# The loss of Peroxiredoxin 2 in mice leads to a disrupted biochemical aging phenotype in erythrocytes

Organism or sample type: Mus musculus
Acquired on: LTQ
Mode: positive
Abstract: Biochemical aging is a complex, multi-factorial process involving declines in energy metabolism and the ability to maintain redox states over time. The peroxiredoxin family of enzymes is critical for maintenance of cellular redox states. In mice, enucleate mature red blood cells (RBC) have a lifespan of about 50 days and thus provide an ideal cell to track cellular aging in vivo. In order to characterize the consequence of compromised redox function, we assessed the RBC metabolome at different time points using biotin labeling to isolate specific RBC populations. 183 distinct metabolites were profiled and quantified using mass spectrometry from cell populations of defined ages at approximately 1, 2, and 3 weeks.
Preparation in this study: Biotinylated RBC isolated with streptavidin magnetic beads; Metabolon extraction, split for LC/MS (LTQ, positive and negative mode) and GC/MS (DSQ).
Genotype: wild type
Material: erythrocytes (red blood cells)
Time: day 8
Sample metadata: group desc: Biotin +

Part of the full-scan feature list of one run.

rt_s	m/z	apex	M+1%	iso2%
318	551.5	1.6e4	-	-
318	875.1	1.5e4	-	-
319	387.2	8.0e4	-	-
319	305.4	7.8e4	-	-
319	481.3	7.5e4	-	-
319	306.2	6.8e4	-	-
319	408.4	5.0e4	-	-
319	451.2	3.9e4	-	-
319	371.3	3.5e4	-	-
319	878.5	3.2e4	-	-
319	406.6	2.9e4	-	-
319	521.9	2.6e4	-	-
319	703.6	2.5e4	-	-
319	640.1	2.5e4	-	-
319	509.2	2.5e4	-	-
319	731.9	2.5e4	-	-
319	693.6	2.4e4	-	-
319	504.3	2.1e4	-	-
319	529.1	2.1e4	-	-
319	466.8	2.0e4	-	-
319	870.7	1.7e4	-	-
319	200.2	7.0e4	-	-
319	630.5	4.9e4	45	-
319	702.1	3.8e4	-	-
319	373.2	3.3e4	-	-
319	815.4	2.9e4	-	-
319	886.8	2.6e4	-	-
319	841.9	2.4e4	-	-
319	807.3	2.4e4	-	-
319	711.5	2.1e4	-	-
320	831.1	5.9e4	-	-
320	164.2	3.8e4	-	-
320	579.2	2.7e4	-	-
320	662.5	2.3e4	-	-
320	642.7	2.3e4	-	-
320	885.7	1.2e4	-	-
320	378.2	6.2e4	-	-
320	724.5	4.0e4	-	-
320	702.5	2.6e4	-	-
320	672.5	2.5e4	-	-
320	743.4	2.4e4	-	-
320	673.6	2.2e4	-	-
320	671.2	2.2e4	-	-
320	848.4	2.2e4	-	-
320	660.1	2.1e4	-	-
320	525.7	1.6e4	-	-
321	756.5	7.6e4	-	-
321	390.3	6.7e4	-	-
321	203.1	6.0e4	-	-
321	285.4	4.3e4	-	-
321	160.4	4.1e4	-	-
321	744.4	3.6e4	-	-
321	798.6	3.5e4	-	-
321	594.5	3.0e4	-	-
321	523.9	2.7e4	-	-
321	703.1	2.6e4	-	-
321	904.5	2.1e4	-	-
321	789.0	2.0e4	-	-
321	506.1	4.8e4	-	-
321	286.1	4.6e4	-	-
321	801.6	4.1e4	-	-
321	500.0	3.7e4	-	-
321	241.2	3.4e4	-	-
321	510.3	3.2e4	-	-
321	490.6	2.2e4	-	-
321	194.3	2.1e4	-	-
321	682.0	2.0e4	-	-
321	250.2	1.9e4	-	-
321	134.3	1.6e4	-	-
321	200.9	7.9e4	-	-
321	383.2	7.8e4	-	-
321	462.2	6.3e4	-	-
321	716.1	3.3e4	-	-
321	777.9	2.7e4	-	-
321	549.2	2.3e4	-	-
321	253.3	2.2e4	-	-
321	469.1	1.7e4	-	-
321	575.0	1.6e4	-	-
321	647.3	1.5e4	-	-
321	221.2	1.4e4	-	-
322	825.4	7.7e4	-	-
322	785.5	6.5e4	-	-
322	437.1	5.8e4	-	-
322	796.5	5.7e4	-	-
322	838.2	5.0e4	-	-
322	792.5	4.8e4	-	-
322	412.7	4.8e4	-	-
322	611.2	4.6e4	-	-
322	741.9	4.0e4	-	-
322	768.6	3.7e4	-	-
322	860.5	3.4e4	-	-
322	851.8	2.8e4	-	-
322	670.4	2.7e4	-	-
322	739.7	2.3e4	-	-
322	689.7	2.2e4	-	-
322	233.3	2.2e4	-	-
322	763.2	2.1e4	-	-
322	508.4	2.1e4	-	-
322	685.6	2.0e4	-	-
322	609.3	1.6e4	-	-
322	882.0	1.5e4	-	-
322	379.4	8.2e4	-	-
322	438.0	7.0e4	-	-
322	637.2	6.0e4	63	-
322	476.2	5.4e4	-	-
322	668.4	4.0e4	-	-
322	293.2	3.8e4	-	-
322	269.3	3.5e4	-	-
322	505.7	3.4e4	-	-
322	616.6	3.4e4	-	-
322	773.7	3.3e4	-	-
322	358.2	3.3e4	-	-
322	495.4	2.9e4	-	-
322	658.4	2.8e4	-	-
322	644.2	2.8e4	-	-
322	282.2	2.6e4	-	-
322	779.9	2.6e4	-	-
322	586.2	2.2e4	-	-
322	762.6	2.1e4	-	-
322	192.1	2.0e4	-	-
322	219.1	1.6e4	-	-
323	303.4	8.1e4	-	-
323	287.0	6.3e4	-	-
323	271.2	5.6e4	-	-
323	788.2	4.2e4	41	-
323	388.2	4.1e4	-	-
323	212.2	3.8e4	-	-
323	770.6	2.8e4	-	-
323	158.2	2.6e4	-	-
323	692.6	2.1e4	-	-
323	714.3	1.9e4	-	-
323	711.0	1.9e4	-	-
323	128.4	1.4e4	-	-
323	300.2	6.9e4	-	-
323	309.3	4.7e4	-	-
323	758.6	3.3e4	-	-
323	846.1	2.9e4	-	-
323	124.2	2.8e4	-	-
323	541.3	2.2e4	-	-
323	818.6	3.0e4	-	-
323	902.7	2.7e4	-	-
323	665.3	2.5e4	-	-
323	725.9	2.2e4	-	-
323	640.5	1.7e4	-	-
324	858.4	6.9e4	-	-
324	414.2	6.4e4	-	-
324	837.5	6.3e4	-	-
324	717.9	4.4e4	-	-
324	469.3	4.3e4	-	-
324	224.1	3.9e4	-	-
324	760.1	2.7e4	-	-
324	236.2	2.6e4	-	-
324	756.0	2.6e4	-	-
324	572.3	2.5e4	-	-
324	471.3	2.4e4	-	-
324	743.4	2.1e4	-	-
324	663.4	1.8e4	-	-
324	194.3	1.5e4	-	-
324	762.2	1.5e4	-	-
324	794.5	7.4e4	73	-
324	348.1	7.2e4	-	-
324	352.1	6.5e4	-	-
324	720.5	6.0e4	63	-
324	357.2	5.7e4	-	-
324	264.2	5.1e4	-	-
324	215.2	4.7e4	-	-
324	470.2	4.5e4	-	-
324	186.2	4.4e4	-	-
324	268.2	3.6e4	-	-
324	491.4	3.5e4	-	-
324	374.2	3.2e4	-	-
324	494.3	3.1e4	-	-
324	681.3	2.7e4	-	-
324	848.1	2.3e4	-	-
324	914.6	2.0e4	-	-
324	739.4	1.9e4	-	-
325	447.3	7.0e4	-	-
325	843.6	6.0e4	-	-
325	782.4	5.1e4	51	-
325	804.4	5.0e4	-	-
325	413.3	4.9e4	-	-
325	839.6	3.0e4	70	-
325	801.5	3.0e4	-	-
325	696.8	3.0e4	-	-
325	258.3	3.0e4	-	-
325	562.3	2.9e4	-	-
325	809.0	2.5e4	-	-
325	852.4	2.5e4	-	-
325	604.3	2.3e4	-	-
325	700.7	2.2e4	-	-
325	666.4	2.1e4	-	-
325	799.7	1.6e4	-	-
325	534.2	6.4e4	-	-
325	488.2	6.0e4	-	-
325	825.0	5.5e4	-	-
325	806.1	5.0e4	-	-
325	493.4	3.6e4	-	-
325	829.7	3.6e4	-	-
325	784.6	3.2e4	-	-
325	577.3	2.7e4	-	-
325	869.8	2.6e4	-	-
325	868.7	2.4e4	-	-
325	845.7	2.4e4	-	-
325	176.1	1.8e4	-	-
325	744.3	1.5e4	-	-
325	624.4	1.4e4	-	-
325	316.2	5.4e4	-	-
325	903.9	3.9e4	-	-
325	868.4	2.7e4	-	-
325	725.0	1.9e4	-	-
325	658.1	1.7e4	-	-
326	568.1	3.7e4	-	-
326	497.7	3.3e4	-	-
326	170.2	2.6e4	-	-
326	783.6	2.3e4	-	-
326	781.7	2.2e4	-	-
326	485.6	2.0e4	-	-
326	517.9	1.4e4	-	-
326	475.4	8.6e4	-	-
326	263.2	6.6e4	-	-
326	460.3	5.1e4	-	-
326	568.3	4.8e4	-	-
326	786.4	2.8e4	-	-
326	191.2	2.7e4	-	-
326	571.4	1.8e4	-	-
326	253.1	1.6e4	-	-
326	410.2	8.7e4	-	-
326	444.2	6.8e4	-	-
326	438.4	6.6e4	-	-
326	461.4	5.4e4	-	-
326	480.3	4.3e4	-	-
326	566.2	4.0e4	-	-
326	778.7	3.0e4	-	-
326	569.2	3.0e4	-	-
326	859.6	3.0e4	70	-
326	800.7	2.6e4	-	-
326	898.5	2.6e4	-	-
326	870.8	2.4e4	-	-
326	682.3	2.3e4	-	-
326	613.8	1.5e4	-	-
327	542.4	8.7e4	40	-
327	422.0	5.0e4	-	-
327	468.1	4.3e4	-	-
327	854.6	4.1e4	-	-
327	539.3	3.2e4	-	-
327	725.4	3.1e4	-	-
327	365.3	7.7e4	-	-
327	766.4	7.3e4	62	-
327	549.3	6.4e4	-	-
327	486.1	6.1e4	36	-
327	554.3	4.9e4	-	-
327	727.4	4.1e4	58	-
327	683.5	3.4e4	62	-
327	726.3	3.0e4	-	-
327	240.2	2.9e4	-	-
327	696.0	2.5e4	-	-
327	243.3	2.3e4	-	-
327	190.2	1.7e4	-	-
328	722.6	7.9e4	-	-
328	486.4	6.8e4	32	-
328	436.2	6.7e4	-	-
328	319.2	6.4e4	-	-
328	723.5	6.1e4	34	-
328	639.5	5.5e4	-	-
328	405.4	4.7e4	-	-
328	553.5	3.9e4	-	-
328	499.3	3.6e4	-	-
328	404.3	3.1e4	-	-
328	787.5	2.5e4	-	-
328	685.8	1.9e4	-	-
328	384.2	7.9e4	-	-
328	551.4	7.6e4	57	-
328	317.4	7.2e4	-	-
328	529.3	5.6e4	-	-
328	489.3	4.8e4	-	-
328	595.5	4.6e4	-	-
328	856.4	3.4e4	-	-
328	741.8	2.3e4	-	-
328	735.2	1.9e4	-	-
328	511.4	6.4e4	-	-
328	508.4	5.8e4	-	-
328	369.5	4.5e4	-	-
328	228.2	3.3e4	-	-
328	739.9	2.6e4	-	-
328	628.5	2.4e4	-	-
328	774.0	2.3e4	-	-
328	538.4	2.2e4	-	-
328	194.2	2.2e4	-	-
328	583.0	1.9e4	-	-
328	750.4	1.6e4	-	-
329	322.4	7.7e4	-	-
329	850.5	6.4e4	73	-
329	630.4	5.4e4	-	-
329	509.4	4.3e4	-	-
329	578.5	4.2e4	-	-
329	717.3	4.0e4	-	-
329	326.3	3.8e4	-	-
329	517.4	3.7e4	-	-
329	457.5	3.6e4	-	-
329	563.5	2.9e4	-	-
329	861.2	2.4e4	-	-
329	701.5	2.0e4	-	-
329	632.4	1.7e4	-	-
329	763.7	1.4e4	-	-
329	375.3	7.8e4	-	-
329	476.4	6.4e4	-	-
329	321.2	6.0e4	-	-
329	512.2	5.9e4	35	-
329	478.4	5.2e4	-	-
329	533.4	4.6e4	-	-
329	483.4	4.1e4	-	-
329	718.4	3.5e4	-	-
329	364.2	3.3e4	-	-
329	737.9	3.2e4	-	-
329	904.4	3.1e4	-	-
329	719.6	2.9e4	-	-
329	572.0	2.5e4	-	-
329	580.7	2.3e4	-	-
329	713.8	2.1e4	-	-
329	672.6	1.5e4	-	-
330	804.3	5.9e4	-	-
330	753.4	5.2e4	-	-
330	809.2	4.7e4	-	-
330	505.3	4.5e4	-	-
330	467.3	3.6e4	-	-
330	859.0	3.0e4	-	-
330	869.3	2.9e4	-	-
330	284.3	2.9e4	-	-
330	535.5	2.7e4	-	-
330	795.8	2.6e4	-	-
330	623.5	2.5e4	-	-
330	610.8	2.3e4	-	-
330	657.9	2.3e4	-	-
330	348.2	1.8e4	-	-
330	252.3	1.4e4	-	-
330	597.5	1.4e4	-	-
330	823.8	6.5e4	-	-
330	550.3	4.3e4	-	-
330	510.3	3.0e4	-	-
330	841.4	2.9e4	-	-
330	649.2	2.8e4	-	-
330	800.9	2.7e4	-	-
330	758.6	2.5e4	-	-
330	706.6	1.4e4	-	-
330	450.1	8.7e4	-	-
330	302.1	8.4e4	-	-
330	805.0	6.7e4	-	-
330	320.1	5.6e4	-	-
330	303.2	5.4e4	-	-
330	299.2	5.1e4	-	-
330	104.2	3.4e4	-	-
330	208.4	3.3e4	-	-
330	261.2	2.6e4	-	-
330	671.5	2.5e4	-	-
330	730.3	2.0e4	-	-
330	644.1	2.0e4	-	-
330	715.0	1.5e4	-	-
331	756.2	5.0e4	-	-
331	368.3	5.0e4	-	-
331	516.2	4.2e4	-	-
331	775.7	3.7e4	-	-
331	756.6	2.9e4	-	-
331	744.6	2.5e4	68	-
331	540.2	2.2e4	-	-
331	565.4	2.2e4	-	-
331	220.0	2.0e4	-	-
331	760.6	2.0e4	-	-
331	595.7	2.0e4	-	-
331	472.2	7.8e4	-	-
331	361.4	6.9e4	-	-
331	408.3	3.4e4	-	-
331	776.5	3.4e4	-	-
331	605.4	3.2e4	-	-
331	622.0	2.8e4	-	-
331	737.5	2.3e4	-	-
331	231.1	2.1e4	-	-
331	690.5	1.2e4	-	-
332	172.4	4.9e4	-	-
332	404.0	4.2e4	-	-
332	254.2	2.6e4	-	-
332	549.2	2.5e4	-	-
332	514.1	2.2e4	-	-
332	672.4	2.2e4	-	-
332	645.2	1.9e4	-	-
332	344.2	5.7e4	-	-
332	754.5	2.9e4	-	-
332	405.2	2.4e4	-	-
332	912.9	2.2e4	-	-
332	693.6	2.1e4	-	-
332	612.4	2.0e4	-	-
332	879.5	1.8e4	-	-
332	333.2	8.3e4	-	-
332	337.2	7.2e4	-	-
332	808.1	6.0e4	-	-
332	648.4	5.4e4	-	-
332	523.4	5.4e4	-	-
332	856.7	4.6e4	58	-
332	832.5	4.6e4	-	-
332	858.6	4.5e4	-	-
332	556.2	3.7e4	-	-
